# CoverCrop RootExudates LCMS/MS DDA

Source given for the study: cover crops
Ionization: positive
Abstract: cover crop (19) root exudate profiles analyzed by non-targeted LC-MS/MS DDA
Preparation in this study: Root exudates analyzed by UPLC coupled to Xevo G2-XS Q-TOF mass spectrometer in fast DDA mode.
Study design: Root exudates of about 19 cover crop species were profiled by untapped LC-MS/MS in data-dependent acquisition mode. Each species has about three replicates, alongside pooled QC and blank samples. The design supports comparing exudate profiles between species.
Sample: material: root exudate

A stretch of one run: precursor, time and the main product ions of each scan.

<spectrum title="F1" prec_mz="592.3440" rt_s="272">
<Mz>87.106 88.061 89.054 89.061 127.088 130.044 133.088 134.085 141.099 156.114 171.087 177.111 177.118 178.116 187.084 210.140 356.172 361.256 409.195 416.018 417.182 434.296 435.048 439.121 446.221 452.658 453.545 460.151 511.226 523.734 533.348 549.919 574.373 575.371 584.399 592.353</Mz>
<I>14 33 12 66 10 11 100 10 12 17 10 21 35 29 25 10 11 13 29 12 12 22 10 16 13 11 16 22 19 13 12 10 27 16 10 55</I>
</spectrum>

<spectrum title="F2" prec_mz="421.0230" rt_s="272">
<Mz>107.045 141.115 147.078 149.027 151.038 153.050 153.066 154.090 203.053 207.076 215.047 215.056 222.154 224.057 225.014 247.059 248.064 250.157 261.210 263.102 264.173 273.083 273.097 274.099 305.102 306.106 331.117 339.988 363.073 364.065 377.171 385.286 403.107 404.168 404.232 413.230</Mz>
<I>3 8 5 10 3 3 3 4 3 13 7 19 4 3 3 14 5 4 4 4 4 4 26 4 100 13 13 3 26 4 4 4 6 4 3 3</I>
</spectrum>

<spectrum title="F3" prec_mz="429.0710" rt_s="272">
<Mz>70.063 79.058 112.110 112.121 120.081 129.051 138.085 157.054 161.065 210.150 215.052 215.065 215.098 216.060 216.110 223.117 228.102 229.159 245.193 255.086 271.167 281.184 291.174 301.039 325.084 328.229 342.202 346.243 357.245 357.264 375.267 393.268 410.357 411.270 411.285 412.292</Mz>
<I>20 18 26 31 12 13 38 16 22 15 100 15 52 12 14 14 17 14 11 60 25 20 11 12 16 16 14 66 11 20 25 56 12 23 45 33</I>
</spectrum>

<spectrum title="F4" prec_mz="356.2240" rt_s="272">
<Mz>82.072 86.098 96.082 98.979 111.045 114.092 115.095 121.106 126.102 133.111 140.069 143.053 149.024 177.952 192.034 193.037 203.122 207.067 207.080 209.162 210.040 210.151 213.196 219.113 220.185 228.163 232.055 238.030 238.043 272.102 274.185 310.115 312.269 322.272 338.215 341.213</Mz>
<I>11 6 6 6 7 100 11 9 7 8 5 5 4 9 11 6 6 11 6 6 10 10 14 7 6 16 8 11 7 5 5 6 5 4 9 6</I>
</spectrum>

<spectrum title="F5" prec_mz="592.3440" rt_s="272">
<Mz>89.058 89.065 90.064 91.069 114.069 133.090 134.092 154.091 177.107 207.063 265.120 283.065 293.165 297.156 314.210 334.197 339.150 349.683 375.084 399.177 406.092 410.278 433.178 438.071 463.106 463.191 505.507 532.713 548.894 549.241 565.626 574.317 575.220 575.382 576.397 589.280</Mz>
<I>54 49 23 17 13 100 9 8 37 12 8 9 8 13 11 16 14 12 8 10 8 9 10 9 17 24 12 23 9 8 13 10 12 14 16 12</I>
</spectrum>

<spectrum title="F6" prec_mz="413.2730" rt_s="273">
<Mz>72.082 114.088 131.086 159.081 161.058 161.065 177.091 201.099 243.177 248.166 253.161 260.167 261.181 265.196 266.098 271.169 272.174 288.195 288.208 289.179 290.179 306.207 342.241 359.270 359.283 360.258 361.258 377.280 377.297 378.262 378.278 378.293 395.282 395.298 396.286 396.298</Mz>
<I>25 11 9 9 8 10 14 9 13 16 10 11 15 11 8 33 9 9 9 43 8 10 41 37 14 100 8 88 16 16 13 11 20 39 9 14</I>
</spectrum>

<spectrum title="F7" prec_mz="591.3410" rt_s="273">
<Mz>73.064 87.051 89.060 99.048 131.063 133.087 133.094 135.109 139.082 175.103 177.115 185.174 190.071 221.144 267.108 287.206 293.149 293.160 301.112 307.092 311.196 347.019 380.212 388.077 401.102 434.242 436.062 445.159 452.240 498.203 503.303 503.723 517.035 545.238 573.273 573.368</Mz>
<I>8 9 56 17 10 100 30 11 9 12 45 11 8 7 8 10 14 11 8 7 13 7 7 9 7 7 7 12 8 11 9 7 10 7 10 20</I>
</spectrum>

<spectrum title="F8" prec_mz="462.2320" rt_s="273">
<Mz>57.034 93.075 112.115 114.089 115.095 126.100 149.021 196.175 210.144 213.193 229.047 230.083 235.235 244.049 260.199 267.723 273.173 274.115 276.726 285.243 293.162 326.269 326.282 333.271 333.774 334.186 341.780 363.154 380.124 389.317 389.805 389.825 390.308 390.325 452.358 458.252</Mz>
<I>13 12 20 33 14 15 15 20 15 15 33 19 26 13 14 13 22 16 23 17 12 15 23 100 20 34 33 14 14 14 23 30 20 15 27 13</I>
</spectrum>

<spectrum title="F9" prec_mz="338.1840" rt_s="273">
<Mz>67.059 69.044 95.095 112.113 113.115 129.068 138.114 140.030 145.081 153.063 154.095 163.076 176.096 190.130 192.026 195.106 198.063 203.089 204.078 209.078 209.171 210.042 211.152 239.114 241.064 256.134 256.165 257.063 279.110 280.121 292.153 292.224 302.220 308.075 320.275 321.219</Mz>
<I>31 27 24 63 27 21 24 42 36 43 51 29 24 23 27 100 23 49 21 24 24 56 43 22 33 21 31 36 47 27 21 47 33 22 43 27</I>
</spectrum>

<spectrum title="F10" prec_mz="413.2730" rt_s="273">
<Mz>72.081 114.092 147.081 149.098 151.080 175.074 189.095 201.095 204.103 206.118 215.106 225.166 243.173 245.187 248.163 253.154 254.170 261.186 270.201 271.171 273.170 288.201 289.182 289.196 306.207 342.242 359.268 359.281 360.258 377.281 378.259 378.280 378.295 395.160 395.292 396.298</Mz>
<I>8 14 8 6 11 11 9 16 6 7 8 9 14 7 6 8 6 18 6 43 9 14 39 7 6 48 30 12 62 100 9 10 8 6 93 23</I>
</spectrum>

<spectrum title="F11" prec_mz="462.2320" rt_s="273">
<Mz>70.068 114.090 179.053 207.069 210.150 213.193 215.058 220.177 220.197 228.172 255.144 267.096 276.716 276.729 277.231 316.178 333.263 333.276 333.775 334.203 334.270 338.125 358.271 359.123 362.036 372.150 389.803 389.821 390.310 398.323 398.822 401.144 445.273 446.232 456.383 456.403</Mz>
<I>25 38 28 42 34 23 24 31 24 24 30 36 25 80 21 27 77 97 88 66 50 21 26 23 23 30 100 75 67 74 29 26 32 21 25 45</I>
</spectrum>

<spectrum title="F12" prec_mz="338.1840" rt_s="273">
<Mz>96.085 105.076 107.050 107.093 112.110 131.093 137.094 137.122 142.932 145.067 151.042 151.114 152.107 153.034 153.099 168.147 170.124 176.033 185.132 189.170 190.084 194.093 205.123 206.999 207.122 222.000 238.041 238.114 243.156 251.127 256.076 271.037 274.192 303.157 320.189 321.184</Mz>
<I>17 23 18 16 100 20 16 21 16 17 24 18 21 18 23 20 31 17 29 17 18 25 22 20 17 26 24 17 30 19 43 22 19 23 35 22</I>
</spectrum>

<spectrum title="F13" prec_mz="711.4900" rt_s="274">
<Mz>214.147 227.188 311.147 323.252 328.244 341.247 353.217 357.262 358.269 450.322 452.362 453.345 467.321 467.349 468.303 469.211 472.362 527.142 536.118 537.740 566.431 577.643 579.411 580.394 580.408 581.389 581.799 591.380 602.319 616.793 675.485 690.325 693.505 694.482 695.507 695.531</Mz>
<I>8 24 8 13 8 15 10 7 16 28 12 26 11 19 17 7 7 9 10 11 10 8 7 8 27 12 8 14 8 14 7 7 100 47 16 11</I>
</spectrum>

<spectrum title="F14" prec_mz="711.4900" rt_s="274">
<Mz>182.155 226.194 227.171 228.154 228.167 323.234 340.256 341.244 352.006 354.224 354.236 358.271 358.285 396.174 452.351 453.340 454.333 470.381 502.310 529.291 555.272 557.357 580.400 580.424 581.391 581.409 582.409 583.115 605.292 634.197 666.667 676.502 693.484 693.506 694.287 694.499</Mz>
<I>10 10 15 11 11 18 11 40 18 15 11 12 10 12 9 14 60 10 10 13 11 14 18 12 13 18 15 15 11 10 10 9 79 38 10 100</I>
</spectrum>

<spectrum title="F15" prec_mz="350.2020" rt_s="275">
<Mz>112.113 130.072 145.101 149.025 151.063 152.130 160.122 179.125 185.080 193.056 197.138 203.116 232.110 234.089 235.131 240.117 250.119 253.108 264.099 265.124 267.089 269.163 286.185 289.051 291.092 293.114 308.079 315.157 315.174 315.212 323.090 332.209 333.153 333.167 333.209 350.204</Mz>
<I>29 28 35 43 44 27 55 30 30 38 29 33 33 31 28 33 33 31 39 34 35 30 34 29 28 37 33 58 31 29 50 40 42 100 35 40</I>
</spectrum>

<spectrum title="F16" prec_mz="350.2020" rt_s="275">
<Mz>69.032 91.066 99.052 101.107 109.068 118.093 120.086 133.099 135.094 141.069 145.065 149.017 157.055 198.074 203.145 204.987 208.144 217.104 220.181 232.144 233.129 235.103 237.109 262.222 277.102 291.160 292.072 293.139 309.156 311.815 315.158 332.230 333.122 333.132 341.258 350.205</Mz>
<I>24 38 25 24 28 29 74 22 20 22 20 19 22 20 20 20 26 27 36 25 23 24 28 20 100 23 23 59 41 20 50 63 19 32 23 51</I>
</spectrum>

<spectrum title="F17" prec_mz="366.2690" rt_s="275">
<Mz>83.089 105.036 108.091 112.112 113.117 114.090 121.027 124.092 130.068 149.028 159.094 167.088 169.077 175.003 177.133 190.077 192.104 194.058 199.022 221.117 223.140 228.169 231.108 231.163 237.186 238.169 247.087 251.056 279.085 290.067 301.203 308.156 309.139 348.189 349.086 349.218</Mz>
<I>7 7 3 100 8 10 4 4 3 3 3 4 3 5 3 3 4 3 5 3 4 4 8 4 4 10 3 4 4 5 5 4 4 4 3 7</I>
</spectrum>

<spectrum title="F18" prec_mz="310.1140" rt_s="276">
<Mz>112.116 122.029 150.021 228.066 229.071</Mz>
<I>3 3 12 100 8</I>
</spectrum>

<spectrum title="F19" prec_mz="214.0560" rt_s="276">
<Mz>92.053 117.073 127.056 128.057 128.064 129.068 129.078 131.071 136.041 142.069 143.071 157.091 158.096 159.103 167.088 168.077 170.096 171.102 185.087 186.092 187.089 187.098 196.078</Mz>
<I>5 3 5 2 3 2 2 6 3 5 5 8 13 3 4 2 26 5 10 100 6 11 2</I>
</spectrum>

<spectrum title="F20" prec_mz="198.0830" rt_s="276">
<Mz>53.001 53.007 55.054 70.030 71.017 71.036 72.989 74.094 83.084 83.089 87.941 91.052 93.074 97.024 98.021 98.027 99.008 107.973 109.993 110.059 111.065 111.966 116.038 116.977 116.983 143.078 148.044 154.068 156.082 156.093 157.084 160.968 168.082 170.095 171.113 182.099</Mz>
<I>4 7 17 4 5 4 8 5 4 7 4 13 4 8 14 6 100 4 16 6 4 4 71 6 4 6 4 10 4 9 8 4 10 9 5 9</I>
</spectrum>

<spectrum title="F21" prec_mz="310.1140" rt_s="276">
<Mz>150.020 228.067 229.062 229.072 250.145 293.173</Mz>
<I>14 100 2 6 4 5</I>
</spectrum>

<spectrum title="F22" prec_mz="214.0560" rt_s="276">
<Mz>92.046 92.053 104.052 117.072 127.057 128.063 136.046 143.076 157.091 158.089 158.098 159.107 168.080 170.097 170.106 171.100 186.092 187.097 187.109</Mz>
<I>2 3 3 2 3 2 2 2 11 3 15 3 4 18 5 3 100 13 3</I>
</spectrum>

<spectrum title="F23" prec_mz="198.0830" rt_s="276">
<Mz>55.069 70.033 71.011 71.021 72.988 80.998 83.085 83.095 91.054 98.025 99.009 99.017 101.024 109.990 115.057 116.030 116.037 116.974 120.949 127.052 128.052 128.067 129.070 138.095 140.051 141.137 142.000 143.087 154.062 155.054 156.078 158.073 164.056 169.078 181.059 183.102</Mz>
<I>3 5 6 4 12 3 5 3 4 17 100 18 4 7 6 29 29 7 6 3 5 4 4 3 4 5 6 6 4 4 7 3 3 3 3 8</I>
</spectrum>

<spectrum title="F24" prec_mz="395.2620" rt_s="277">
<Mz>72.083 91.062 93.075 121.102 131.087 147.080 151.076 159.085 161.061 175.078 177.094 189.094 201.099 201.129 204.143 206.123 218.116 225.158 225.173 243.175 253.163 254.164 261.182 271.171 289.184 300.202 342.242 342.266 359.271 360.250 360.270 361.256 377.280 378.272 378.288 378.307</Mz>
<I>49 27 21 32 17 19 14 22 15 28 28 16 34 16 16 35 18 23 22 44 37 20 22 55 70 19 100 15 55 64 51 22 72 18 29 18</I>
</spectrum>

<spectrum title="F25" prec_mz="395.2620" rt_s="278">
<Mz>72.083 81.071 107.084 121.111 143.084 163.077 169.105 175.073 177.096 187.116 189.094 201.090 204.137 215.147 220.133 225.164 235.149 243.173 248.179 253.153 253.165 271.170 271.186 289.182 306.207 342.246 343.248 359.272 359.290 360.258 361.267 377.266 377.282 378.282 378.307 379.265</Mz>
<I>35 13 20 19 12 40 16 14 22 20 14 24 20 13 12 13 14 32 21 15 14 58 12 43 17 100 15 50 14 97 15 14 66 42 17 13</I>
</spectrum>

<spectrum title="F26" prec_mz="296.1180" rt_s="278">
<Mz>79.061 87.067 95.054 98.027 105.075 109.060 110.101 112.115 114.063 142.059 149.011 154.130 167.070 168.069 169.085 172.049 182.055 186.129 194.101 196.094 197.041 197.049 197.065 197.127 208.107 214.090 215.002 215.080 236.194 237.210 251.173 252.174 260.095 269.205 272.098 281.182</Mz>
<I>15 15 14 34 11 15 11 35 22 19 12 38 13 14 14 15 17 23 14 14 34 17 25 24 12 100 12 27 15 24 20 13 15 21 16 20</I>
</spectrum>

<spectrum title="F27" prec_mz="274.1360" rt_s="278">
<Mz>55.061 67.054 70.998 72.046 83.087 84.095 98.025 100.046 111.059 116.033 117.040 119.875 121.028 131.088 138.065 139.037 145.064 152.105 157.061 157.071 161.101 174.098 180.112 187.037 188.150 192.099 192.108 192.117 192.137 193.101 199.120 215.106 247.077 248.111 256.127 256.155</Mz>
<I>7 5 5 7 9 7 100 8 5 11 5 7 5 8 16 7 5 4 7 6 5 11 12 5 7 6 13 5 8 7 4 9 8 4 5 7</I>
</spectrum>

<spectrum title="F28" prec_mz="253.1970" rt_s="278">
<Mz>60.046 83.089 100.116 112.113 113.117 142.123 143.128 154.126 171.150</Mz>
<I>2 10 2 100 4 37 5 7 3</I>
</spectrum>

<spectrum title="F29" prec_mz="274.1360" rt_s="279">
<Mz>80.014 98.026 99.006 100.040 105.033 105.073 116.033 118.076 128.067 134.097 139.043 141.075 146.095 146.107 155.082 157.095 158.108 159.951 163.064 164.080 167.000 173.094 174.128 175.065 180.106 186.132 192.082 192.095 192.105 192.113 192.140 193.109 212.119 219.113 228.166 258.208</Mz>
<I>5 100 7 7 6 12 15 5 6 7 5 5 5 11 6 10 8 5 6 6 7 6 7 17 5 6 6 10 12 11 8 17 6 6 15 9</I>
</spectrum>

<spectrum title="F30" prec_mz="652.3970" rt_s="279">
<Mz>87.047 89.060 117.095 131.072 133.087 134.094 175.101 177.112 211.111 219.127 221.140 222.153 229.121 242.174 265.173 279.177 309.204 315.197 353.221 354.223 635.387 636.391</Mz>
<I>5 31 3 6 100 2 5 41 7 2 12 2 6 2 5 2 4 4 7 2 20 5</I>
</spectrum>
